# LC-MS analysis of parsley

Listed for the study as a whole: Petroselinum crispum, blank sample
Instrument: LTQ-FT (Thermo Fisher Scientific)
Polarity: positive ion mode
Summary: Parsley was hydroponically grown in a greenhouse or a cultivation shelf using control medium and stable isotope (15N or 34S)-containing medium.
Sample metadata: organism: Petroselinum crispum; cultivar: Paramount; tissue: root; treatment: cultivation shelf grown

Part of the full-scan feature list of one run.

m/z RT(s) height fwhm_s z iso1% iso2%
376.2116 4416 4.7e4 19 1 18 -
502.6282 4416 3.1e4 10 - - -
614.3328 4420 3.3e4 11 - - -
359.2326 4435 4.4e4 21 1 27 -
651.4363 4436 1.0e5 13 1 39 10
614.3320 4436 3.0e4 13 - - -
552.9121 4442 3.4e4 32 - - -
632.2996 4449 3.6e4 21 1 29 -
614.3162 4451 3.1e4 9 - - -
389.2432 4454 3.9e4 19 1 33 -
552.8931 4454 3.4e4 12 - - -
939.3226 4456 3.8e4 15 1 69 25
691.1359 4456 3.2e4 28 - - -
614.3138 4458 3.6e4 8 - - -
552.8846 4458 3.2e4 8 - - -
691.1011 4458 3.0e4 8 - - -
691.1262 4463 3.0e4 10 - - -
614.3037 4470 3.0e4 7 - - -
345.2171 4473 3.6e4 16 1 21 -
956.3490 4483 3.2e4 17 1 59 21
691.1175 4487 3.1e4 31 - - -
691.0932 4492 3.6e4 16 - - -
552.8801 4492 3.6e4 9 - - -
755.4144 4494 9.3e4 17 1 46 11
734.4845 4494 6.1e4 16 1 46 9
300.1956 4494 3.7e4 19 1 16 -
359.2276 4494 3.0e4 15 - - -
381.2146 4495 1.0e5 21 1 23 -
397.1887 4495 5.4e4 21 1 22 -
342.2061 4495 3.5e4 14 1 21 -
651.4367 4495 3.3e4 14 1 33 -
691.1041 4495 3.3e4 17 - - -
253.0858 4499 4.4e4 18 - - -
691.1149 4499 3.4e4 13 - - -
614.3391 4502 3.5e4 11 - - -
614.3269 4504 3.9e4 16 - - -
552.8957 4504 3.2e4 16 - - -
716.3576 4505 2.8e4 36 - - -
566.2528 4508 4.5e4 24 1 40 -
614.3167 4508 4.3e4 21 - - -
552.8846 4508 3.7e4 6 - - -
614.2910 4510 3.1e4 9 - - -
552.8648 4511 3.4e4 7 - - -
691.0916 4514 4.4e4 21 - - -
489.2092 4514 3.9e4 9 - - -
452.2768 4514 2.9e4 10 1 20 -
552.8771 4516 4.6e4 6 - - -
502.6162 4516 2.9e4 16 - - -
431.2062 4517 7.2e4 22 1 30 -
614.2965 4517 4.9e4 12 - - -
552.8696 4517 4.2e4 12 - - -
484.2539 4518 7.8e4 19 1 31 -
950.4746 4518 5.8e4 14 1 49 18
203.0338 4520 3.3e4 10 - - -
614.3150 4521 5.7e4 7 - - -
552.8850 4521 4.8e4 12 - - -
502.6239 4521 3.3e4 12 - - -
955.4301 4521 3.1e4 14 1 65 -
592.1478 4524 3.6e4 10 2 56 -
203.0339 4526 3.5e4 13 - - -
502.6108 4527 3.0e4 8 - - -
789.8088 4527 2.9e4 9 - - -
691.1123 4532 2.9e4 14 - - -
751.2360 4534 6.8e4 22 1 47 -
552.9075 4534 3.4e4 14 - - -
711.2434 4538 7.9e4 17 1 43 11
435.2487 4538 5.1e4 19 1 25 -
323.1277 4538 3.5e4 17 1 24 -
614.3194 4541 3.0e4 23 - - -
596.2633 4547 4.7e4 20 1 30 -
956.3496 4551 3.5e4 17 1 60 25
253.0858 4562 3.1e4 30 - - -
499.3264 4564 8.0e4 16 1 28 -
701.3720 4564 6.0e4 18 1 32 -
518.3239 4564 5.6e4 21 1 33 -
355.2842 4566 6.1e4 16 1 22 -
517.3370 4566 5.9e4 16 1 35 -
717.3463 4566 3.0e4 18 1 32 -
614.3545 4568 2.9e4 8 - - -
614.3379 4572 3.7e4 21 - - -
1077.5630 4572 3.2e4 15 1 60 17
1130.6117 4572 2.9e4 15 1 58 27
691.1096 4576 3.3e4 7 - - -
614.3347 4579 4.5e4 14 - - -
552.9041 4579 3.8e4 14 - - -
691.1255 4579 3.5e4 29 - - -
458.2173 4581 6.5e4 23 1 32 -
671.2721 4581 5.6e4 15 2 65 -
851.3857 4581 4.5e4 15 1 48 13
815.3639 4583 9.2e4 15 1 56 16
891.3786 4583 3.2e4 21 1 42 -
473.1572 4583 2.9e4 28 1 20 -
874.4015 4584 5.5e4 17 1 58 16
1249.5590 4584 3.9e4 13 1 94 31
691.1105 4584 3.8e4 8 - - -
679.2579 4584 3.3e4 19 2 78 -
1231.5493 4584 3.0e4 13 1 78 30
614.3655 4586 4.7e4 10 - - -
417.1834 4586 4.7e4 23 1 32 30
698.3473 4586 4.4e4 26 1 41 -
691.1558 4586 4.1e4 8 - - -
552.9293 4586 4.1e4 13 - - -
888.3697 4586 3.0e4 15 2 114 -
1113.4498 4587 1.1e5 16 1 69 24
1166.4962 4591 4.6e4 16 1 70 27
614.3454 4591 3.4e4 30 - - -
691.1367 4591 3.2e4 19 - - -
552.9123 4591 3.1e4 30 - - -
700.3626 4593 1.3e5 18 1 37 8
732.3012 4593 8.4e4 18 1 42 13
614.3536 4593 3.8e4 13 - - -
552.9206 4593 3.3e4 11 - - -
815.2698 4611 3.7e4 17 1 41 -
614.3191 4617 3.0e4 17 - - -
614.3090 4621 3.1e4 21 - - -
691.1181 4623 2.9e4 25 - - -
490.2070 4625 1.1e5 17 1 26 -
495.1623 4625 9.9e4 24 1 27 -
373.1280 4625 9.2e4 17 1 23 -
983.3100 4625 6.6e4 19 1 61 15
845.3010 4625 6.1e4 15 1 38 11
391.1385 4625 3.1e4 19 1 27 -
407.2538 4627 6.5e4 21 1 27 -
511.1364 4627 4.3e4 24 1 24 -
614.3431 4627 3.2e4 11 - - -
698.3465 4641 7.8e4 21 1 38 9
518.3239 4643 7.1e4 24 1 27 -
614.3159 4651 3.1e4 34 - - -
696.4162 4657 5.6e4 19 1 32 6
679.3896 4657 5.2e4 19 1 35 -
614.3325 4678 2.8e4 18 - - -
435.2488 4687 4.2e4 50 1 30 -
337.2734 4691 3.1e4 5 - - -
614.3312 4696 3.8e4 8 - - -
457.2099 4696 3.8e4 25 1 34 -
859.4836 4696 3.0e4 19 1 46 -
552.9003 4696 3.0e4 16 - - -
441.2360 4697 4.5e4 26 1 28 -
691.1251 4697 3.4e4 13 - - -
552.9077 4697 3.3e4 5 - - -
896.5410 4699 4.6e4 18 - - -
691.1124 4699 3.3e4 9 - - -
614.2977 4703 4.7e4 6 - - -
552.8703 4703 3.7e4 7 - - -
478.3033 4703 3.1e4 18 1 22 -
614.3081 4705 4.7e4 15 - - -
691.0890 4705 4.0e4 12 - - -
552.8793 4705 3.9e4 15 - - -
836.5195 4706 9.1e4 17 1 52 17
614.3178 4707 4.9e4 18 - - -
552.8875 4707 4.6e4 17 - - -
691.1025 4707 4.4e4 14 - - -
502.6262 4707 2.9e4 18 - - -
417.1905 4714 3.7e4 21 1 22 -
614.2940 4717 3.4e4 8 - - -
614.3250 4734 3.0e4 14 - - -
420.2491 4741 3.9e4 18 1 26 -
822.4646 4743 2.9e4 14 1 47 17
419.2174 4745 5.6e4 24 1 22 -
467.2749 4752 6.9e4 19 1 24 -
614.3217 4752 3.0e4 7 - - -
655.3896 4754 1.1e5 19 1 32 6
672.4161 4754 7.4e4 19 1 33 9
637.3793 4755 3.1e4 17 1 31 -
614.3012 4757 2.9e4 40 - - -
614.2863 4782 3.7e4 19 - - -
552.8592 4782 3.2e4 21 - - -
691.0696 4782 3.1e4 17 - - -
358.3678 4784 2.8e4 17 1 27 -
955.5794 4786 6.4e4 17 1 48 15
435.2487 4802 3.5e4 38 1 22 -
749.2204 4802 2.9e4 18 1 39 -
824.4147 4807 4.2e4 17 1 48 -
614.3088 4807 3.0e4 16 - - -
635.4415 4811 3.8e4 21 1 28 -
614.3245 4815 3.1e4 27 - - -
374.3627 4819 3.2e4 19 1 28 -
824.4148 4834 3.8e4 24 1 51 14
614.3298 4846 3.1e4 16 - - -
532.3479 4848 4.7e4 20 1 30 -
497.3107 4848 3.5e4 18 1 31 -
698.3468 4848 3.1e4 20 1 36 -
999.4457 4850 4.8e4 16 1 61 11
635.4415 4850 3.0e4 18 1 46 -
276.1957 4852 5.1e4 28 - - -
672.4163 4864 3.9e4 18 1 40 -
655.3897 4864 3.7e4 18 1 33 -
635.4417 4875 5.0e4 16 1 41 -
552.8815 4885 3.6e4 33 - - -
614.3096 4894 4.8e4 27 - - -
614.3188 4896 4.9e4 26 - - -
552.8877 4896 4.3e4 16 - - -
691.1060 4896 4.3e4 26 - - -
542.3219 4897 3.8e4 27 1 29 -
854.4272 4900 1.1e5 17 1 50 14
539.3134 4900 3.7e4 16 2 54 -
681.4061 4900 3.5e4 19 - - -
832.6258 4902 4.4e4 41 1 57 -
184.0733 4902 3.0e4 14 - - -
552.8978 4903 4.2e4 10 - - -
